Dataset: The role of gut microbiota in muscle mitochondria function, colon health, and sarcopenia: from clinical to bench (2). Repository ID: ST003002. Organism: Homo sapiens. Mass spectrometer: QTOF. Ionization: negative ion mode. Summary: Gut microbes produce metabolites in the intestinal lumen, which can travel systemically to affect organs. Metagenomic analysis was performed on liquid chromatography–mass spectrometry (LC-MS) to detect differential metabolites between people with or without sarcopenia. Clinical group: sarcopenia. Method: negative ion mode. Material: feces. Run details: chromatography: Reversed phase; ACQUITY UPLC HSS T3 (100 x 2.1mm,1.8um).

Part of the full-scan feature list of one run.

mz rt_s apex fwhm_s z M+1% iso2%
180.053 88 2.0e3 5 - - -
196.047 88 1.9e3 6 - - -
495.169 89 1.8e3 6 1 27 -
194.049 89 3.7e3 6 - - -
266.089 90 5.5e3 5 1 12 -
321.904 92 3.5e3 6 1 11 32
113.061 92 2.2e3 5 - - -
159.067 93 1.6e5 4 1 5 1
247.954 93 6.4e3 5 - - -
283.931 93 6.4e3 5 1 12 59
319.907 93 3.9e3 6 - - -
115.077 93 2.0e3 4 - - -
182.046 94 2.8e3 7 - - -
181.037 96 7.3e3 5 - - -
197.032 96 2.7e3 5 - - -
221.848 100 2.1e3 13 - - -
131.035 103 5.7e3 4 - - -
87.046 104 3.6e3 5 - - -
530.128 108 2.6e3 3 1 22 -
164.072 108 9.4e4 3 1 6 -
147.046 108 4.4e3 4 1 10 -
579.146 108 2.7e3 4 1 23 -
138.020 108 2.4e3 14 - - -
165.042 111 4.2e3 4 - - -
187.108 112 3.4e3 5 - - -
304.078 112 2.2e3 4 - - -
241.083 112 1.2e4 3 1 10 -
277.060 112 6.0e3 3 1 11 25
365.947 112 3.6e3 3 1 17 60
401.924 112 2.9e3 3 - - -
61.989 112 2.6e3 6 - - -
403.921 112 2.5e3 3 - - -
301.104 112 1.9e3 3 1 16 -
259.130 113 3.5e3 4 1 11 -
281.060 113 2.1e3 4 1 26 -
253.130 116 2.5e3 3 - - -
563.151 119 3.9e3 3 1 21 -
229.155 120 1.9e3 4 - - -
530.128 120 1.8e3 3 - - -
225.088 121 4.3e3 3 1 10 -
570.134 121 3.4e3 3 1 21 -
113.025 121 2.2e3 4 - - -
131.035 122 4.4e4 4 1 4 -
87.046 122 2.2e4 4 1 4 -
255.899 122 3.9e3 4 1 10 66
291.876 122 2.7e3 4 - - -
293.873 122 2.5e3 4 - - -
259.130 122 4.1e3 4 1 14 -
218.103 123 4.3e3 3 1 9 -
245.114 127 2.9e3 3 - - -
554.139 128 7.8e3 5 1 21 4
229.155 131 4.7e3 4 1 11 -
253.119 133 2.1e3 3 - - -
143.865 134 2.7e3 138 - - -
141.868 136 4.1e3 137 - - -
433.153 137 2.1e3 4 - - -
545.128 138 8.2e3 2 1 20 -
254.067 138 2.1e3 4 - - -
184.062 139 1.8e3 3 - - -
195.053 139 1.0e5 3 1 4 1
211.047 139 9.8e3 3 1 7 -
180.029 139 4.6e3 3 1 7 -
208.114 141 4.7e3 3 1 12 -
129.056 142 7.4e3 4 1 6 -
293.114 142 2.5e3 4 1 14 -
203.083 143 1.3e4 3 1 11 -
117.056 143 5.6e3 4 - - -
149.028 143 3.7e3 4 - - -
145.051 144 6.4e3 3 1 7 -
229.155 144 2.0e3 4 - - -
208.065 146 4.3e3 4 1 9 -
198.033 146 3.6e3 3 1 12 33
232.119 147 8.9e3 3 1 11 -
269.066 147 2.4e3 3 1 14 -
373.172 150 3.3e3 3 1 17 -
144.045 152 2.3e3 4 - - -
129.056 154 1.2e4 4 1 6 -
143.071 155 2.1e4 3 1 7 -
209.068 156 2.2e3 3 - - -
243.172 157 2.0e3 3 - - -
403.171 159 2.2e3 4 1 20 -
157.087 162 9.4e3 3 1 7 -
243.171 171 1.9e3 3 - - -
369.028 174 2.4e3 4 1 17 -
243.172 180 1.8e3 3 - - -
183.083 182 7.9e4 3 1 7 1
139.092 182 5.5e3 3 1 8 -
343.923 182 2.7e3 3 - - -
345.920 182 2.6e3 3 - - -
344.182 183 2.0e3 3 1 18 -
229.098 185 1.9e3 3 - - -
87.046 185 2.5e4 3 1 4 -
159.066 185 2.5e3 3 - - -
399.038 187 5.5e3 3 1 14 7
151.040 187 3.3e3 3 - - -
143.071 190 2.2e3 5 - - -
245.013 194 4.3e3 3 1 9 -
285.171 195 6.7e4 2 1 10 1
321.147 195 9.2e3 2 1 14 27
348.166 195 5.0e3 2 1 16 -
446.011 195 4.6e3 2 1 15 98
61.989 195 4.3e3 3 - - -
410.035 195 2.5e3 2 1 25 66
234.080 195 5.8e3 3 1 9 -
385.059 199 2.2e3 4 1 19 -
131.071 201 8.4e3 3 1 7 -
458.002 204 4.2e3 3 1 10 96
432.980 204 2.9e3 3 1 11 47
430.983 204 2.0e3 3 - - -
131.071 206 1.2e4 3 1 7 -
85.066 206 1.9e3 3 - - -
127.077 206 1.8e3 3 - - -
355.049 209 5.4e3 4 1 18 6
190.051 212 4.8e3 3 1 14 -
232.059 212 2.3e3 7 - - -
146.062 212 2.1e3 3 - - -
131.071 212 8.0e3 3 1 8 -
239.092 212 3.3e3 3 - - -
225.113 214 3.8e3 4 1 11 -
209.046 214 1.8e3 10 - - -
159.066 215 1.0e4 3 1 6 -
115.077 215 2.2e3 3 - - -
383.043 217 1.8e3 3 - - -
121.030 218 2.6e3 3 - - -
145.087 219 3.0e3 22 - - -
165.056 220 4.0e4 3 1 7 -
325.897 220 2.8e3 3 1 12 83
321.145 220 2.7e3 3 1 17 -
227.129 222 2.0e3 3 - - -
383.043 225 1.8e3 4 1 19 -
173.082 226 7.6e3 3 1 7 -
165.056 228 3.4e3 3 - - -
209.082 232 4.9e4 3 1 7 -
369.923 232 4.0e3 3 1 13 106
301.165 232 2.9e3 3 1 13 -
254.067 233 5.8e3 3 1 9 -
333.946 233 1.8e3 3 - - -
197.808 236 9.8e3 141 - - -
160.842 236 7.2e3 171 - - -
455.982 236 2.8e3 4 1 24 62
164.836 236 2.0e3 139 - - -
165.056 237 4.3e5 3 1 6 -
121.066 237 4.6e4 3 1 6 -
331.118 237 3.0e4 2 1 15 -
119.051 237 1.4e4 3 1 7 -
325.897 237 1.1e4 4 1 9 87
195.811 237 9.4e3 140 - - -
106.043 237 8.0e3 3 - - -
210.041 237 5.1e3 3 1 12 -
199.805 237 4.6e3 167 - - -
355.049 237 4.0e3 3 1 15 -
329.891 237 2.7e3 4 - - -
353.100 237 2.7e3 3 1 17 -
250.033 237 2.0e3 3 - - -
329.102 237 2.0e3 3 1 21 -
162.839 237 6.4e3 169 - - -
187.007 238 1.5e4 4 1 6 3
107.050 238 3.2e3 4 - - -
209.082 238 2.7e3 3 - - -
487.196 239 3.3e3 3 1 20 -
98.067 240 8.3e4 3 1 4 -
156.072 240 6.3e4 3 1 6 1
112.082 240 5.9e3 4 1 11 -
316.913 240 2.1e3 3 - - -
318.909 240 1.9e3 3 - - -
97.060 241 2.9e3 4 - - -
155.065 241 2.2e3 3 - - -
305.150 241 2.1e3 3 - - -
220.061 244 1.3e4 4 1 10 -
204.067 245 3.9e4 3 1 8 -
144.045 245 6.5e3 3 1 9 -
158.061 245 5.1e3 3 1 13 -
128.051 245 2.3e3 4 1 17 -
249.051 245 2.0e3 4 - - -
101.061 247 6.1e4 3 1 3 -
319.129 248 2.2e3 4 - - -
143.865 249 1.9e3 17 - - -
101.061 256 5.8e4 3 1 4 -
165.041 257 2.7e3 4 - - -
289.905 257 2.3e3 3 - - -
514.284 258 3.7e4 2 1 21 5
165.072 259 1.9e4 3 1 10 -
121.082 259 1.4e4 3 1 6 -
221.843 263 3.7e3 38 - - -
377.159 263 2.0e3 3 1 20 -
157.087 263 9.0e3 3 1 10 -
235.000 264 1.9e4 3 1 9 8
278.990 264 1.8e4 3 - - -
174.997 264 4.5e3 3 1 8 -
279.990 264 2.3e3 3 - - -
150.002 264 1.9e3 3 - - -
187.098 265 6.8e3 3 1 8 -
235.139 269 5.3e3 3 1 12 -
217.003 269 2.7e3 30 - - -
319.191 273 3.1e4 3 1 14 2
480.032 273 2.9e3 3 1 20 88
512.267 274 2.1e3 3 1 26 -
91.056 276 1.9e5 3 1 4 -
135.045 276 6.6e3 3 1 9 -
293.079 276 3.9e3 3 1 16 -
295.886 276 3.0e3 4 - - -
220.022 276 2.1e3 4 - - -
317.150 277 2.1e4 3 1 14 3
159.103 277 5.1e3 24 1 9 -
297.883 277 2.5e3 4 - - -
380.146 277 1.9e3 3 1 21 -
445.189 278 3.1e3 3 1 25 -
219.846 279 6.3e3 38 - - -
257.819 279 4.7e3 38 - - -
267.160 280 2.0e3 3 - - -
255.822 281 4.4e3 38 - - -
389.124 281 1.8e3 3 1 29 -
199.097 281 2.0e3 6 - - -
283.118 283 2.2e3 4 1 16 -
589.303 284 2.1e5 5 1 29 4
652.298 284 2.5e4 4 1 28 5
687.269 284 5.6e3 6 1 34 9
545.312 284 2.4e3 5 1 33 -
61.989 284 5.3e3 6 - - -
625.278 284 4.5e3 5 1 34 33
623.306 284 1.9e3 6 1 39 -
317.150 285 1.2e4 3 1 16 3
380.146 285 5.2e3 3 1 17 -
512.268 286 2.9e3 3 1 26 -
619.312 290 2.3e3 5 1 38 -
549.232 293 2.7e3 3 1 29 -
514.284 294 1.6e5 3 1 21 4
413.163 299 9.7e3 4 1 17 5
319.190 299 3.2e3 3 1 19 -
443.174 301 2.3e3 3 1 25 -
193.087 304 6.9e4 3 1 7 1
160.842 304 5.2e3 58 - - -
162.839 304 4.7e3 58 - - -
353.927 304 3.4e3 3 1 13 87
514.283 305 4.9e3 3 1 27 -
487.236 307 9.4e3 3 1 22 6
407.279 307 2.5e3 3 1 21 -
305.081 309 3.2e4 3 1 7 3
209.949 310 2.4e3 18 1 19 20
257.819 310 5.6e3 28 - - -
288.619 310 1.9e3 6 2 30 -
219.845 311 6.9e3 28 1 8 61
255.822 311 5.6e3 28 - - -
219.978 311 1.9e3 38 - - -
213.092 312 1.9e3 3 - - -
441.240 313 4.4e3 2 1 25 -
465.284 313 2.5e3 3 - - -
405.264 314 3.8e4 2 1 17 -
199.805 314 4.9e3 57 - - -
171.102 314 2.4e3 20 - - -
195.811 315 9.2e3 57 - - -
357.101 315 3.6e3 3 1 16 -
813.549 315 2.0e3 2 1 42 -
465.238 316 2.3e3 5 - - -
443.257 316 1.7e5 4 1 18 24
492.257 316 5.2e3 4 1 24 7
532.144 316 3.8e3 5 1 31 61
572.115 316 2.5e3 4 1 23 -
514.281 316 1.8e3 4 1 28 -
815.568 317 3.4e5 3 1 49 10
407.281 317 3.3e5 4 1 20 2
470.275 317 6.8e4 3 1 17 2
61.989 317 2.5e4 4 - - -
568.120 317 9.0e3 4 1 25 102
837.547 317 5.6e3 3 1 47 13
527.228 317 1.9e3 5 1 33 -
512.268 318 7.6e3 3 1 24 -
478.315 318 3.4e3 3 1 25 -
197.808 318 9.9e3 57 - - -
464.301 318 2.7e3 3 1 22 -
127.077 319 4.4e4 3 1 6 -
149.061 321 1.1e4 3 1 8 -
173.118 322 6.8e3 13 1 9 -
221.843 322 4.2e3 25 - - -
498.288 324 8.6e3 3 1 20 7
257.819 324 5.2e3 25 - - -
219.845 326 6.8e3 25 - - -
209.949 326 3.0e3 10 1 15 18
515.267 328 2.1e3 4 1 30 -
465.285 330 2.0e4 3 1 19 4
405.264 330 7.2e4 3 1 17 -
441.240 330 1.8e4 3 1 20 26
811.534 330 1.3e4 2 1 45 13
272.129 331 6.1e3 3 1 15 -
271.061 331 4.7e3 3 1 19 -
519.342 334 2.4e3 3 1 31 -
255.822 335 5.5e3 25 - - -
535.337 335 2.1e3 3 1 32 -
429.195 336 1.8e3 3 1 29 -
369.173 338 2.6e3 4 1 20 -
219.978 338 2.4e3 25 - - -
170.997 339 4.4e3 4 - - -
413.199 339 2.8e3 4 1 23 -
345.227 339 2.3e3 3 1 26 -
209.949 339 3.5e3 11 - - -
217.003 339 3.4e3 25 - - -
403.249 340 2.8e3 4 1 25 -
403.267 340 2.6e3 6 1 23 -
485.220 341 3.8e3 4 1 25 -
269.045 342 1.3e4 3 1 13 -
487.235 342 3.0e3 4 1 26 -
465.238 343 2.6e3 1 - - -
534.141 344 2.1e3 6 1 37 17
204.100 344 2.6e3 4 1 16 -
407.281 345 3.0e5 5 1 19 2
837.548 345 1.1e4 4 1 42 10
815.568 345 1.1e6 3 1 52 14
470.276 345 3.3e5 4 1 20 2
443.257 345 2.1e5 5 1 18 24
61.989 345 4.3e4 4 - - -
505.247 345 3.5e3 4 1 29 -
507.204 346 3.1e3 4 1 35 -
568.119 347 5.3e3 6 1 23 92
532.143 347 3.3e3 6 1 26 -
813.551 347 3.3e4 2 1 37 -
492.256 347 4.3e3 3 1 26 -
468.259 348 1.0e4 3 1 22 -
465.237 348 2.4e3 3 1 25 -
441.240 348 1.1e4 3 - - -
197.808 348 9.3e3 66 - - -
195.811 348 8.2e3 66 - - -
160.842 348 4.4e3 67 - - -
162.839 348 3.9e3 66 - - -
242.176 348 3.0e3 3 1 13 -
553.336 348 2.5e3 3 1 33 -
199.805 349 4.4e3 66 - - -
465.284 350 1.9e3 3 1 33 -
498.289 350 3.7e4 3 1 19 5
485.220 350 5.5e3 3 1 24 -
514.284 352 3.3e4 3 1 20 4
405.264 353 6.7e4 3 1 16 -
441.240 353 1.8e4 3 1 16 -
811.534 353 4.7e3 2 1 39 -
813.548 353 3.9e3 3 1 36 -
566.104 353 2.6e3 3 1 21 -
392.228 353 4.9e3 3 1 16 -
365.208 353 2.1e3 5 1 20 32
329.233 354 1.7e4 4 1 15 2
403.248 356 3.8e3 3 1 22 -
605.295 356 2.2e3 3 1 35 -
219.845 358 5.8e3 22 - - -
487.236 359 8.4e3 3 1 22 7
255.822 359 4.6e3 30 - - -
221.843 359 3.4e3 22 - - -
257.819 359 4.6e3 31 - - -
209.949 360 3.0e3 16 1 21 -
464.301 361 1.9e4 3 1 23 4
485.220 361 2.5e3 4 - - -
185.118 362 1.8e3 36 - - -
229.144 363 1.0e4 3 1 10 -
448.306 364 9.1e3 3 1 22 -
187.134 365 5.8e3 21 - - -
496.273 369 2.3e3 3 1 27 -
161.036 370 1.5e4 4 1 8 -
568.120 370 2.8e3 3 - - -
407.280 371 6.3e4 3 1 18 2
443.256 371 1.8e4 3 1 18 24
470.275 371 8.4e3 3 - - -
815.565 371 8.4e3 3 1 42 9
879.527 371 2.6e3 3 1 49 18
570.117 371 2.6e3 3 1 25 32
471.243 371 3.6e5 6 1 22 4
556.218 372 2.5e3 8 - - -
249.015 375 1.8e3 4 - - -
469.226 378 2.5e4 5 1 19 -
405.265 379 1.7e5 3 1 17 2
811.536 379 8.1e4 2 1 41 8
61.989 379 9.7e3 4 - - -
490.241 379 2.4e3 4 1 36 -
441.241 379 6.0e4 3 1 16 22
468.259 379 1.3e4 3 - - -
877.511 379 7.4e3 4 1 48 15
566.104 379 2.9e3 4 1 22 97
519.342 381 2.2e3 3 1 28 -
79.958 381 7.4e3 6 - - -
465.284 382 3.8e3 3 1 30 -
553.318 382 1.8e3 3 - - -
471.243 384 7.4e5 5 1 25 5
943.488 384 5.2e3 4 1 49 17
493.223 384 4.7e3 7 1 25 7
965.470 384 4.4e3 4 1 45 20
556.218 384 2.8e3 7 1 25 10
367.157 384 4.5e3 4 1 21 7
487.236 390 2.6e4 4 1 19 4
554.314 390 3.2e3 4 1 29 10
385.131 392 2.7e3 5 - - -
397.205 396 3.4e3 4 1 22 -
467.300 396 2.9e3 3 1 25 -
407.279 396 2.8e3 4 1 27 -
443.255 397 1.8e3 3 1 30 38
217.003 398 3.3e3 29 - - -
469.226 400 2.5e4 4 - - -
239.060 401 2.1e4 3 1 15 8
223.028 401 1.6e4 3 - - -
497.347 401 2.8e3 3 1 33 -
224.028 401 2.5e3 3 - - -
473.302 401 1.8e3 3 1 24 27
467.210 403 3.6e3 5 1 27 -
375.184 404 3.3e3 5 1 19 -
201.149 404 6.0e3 24 1 11 -
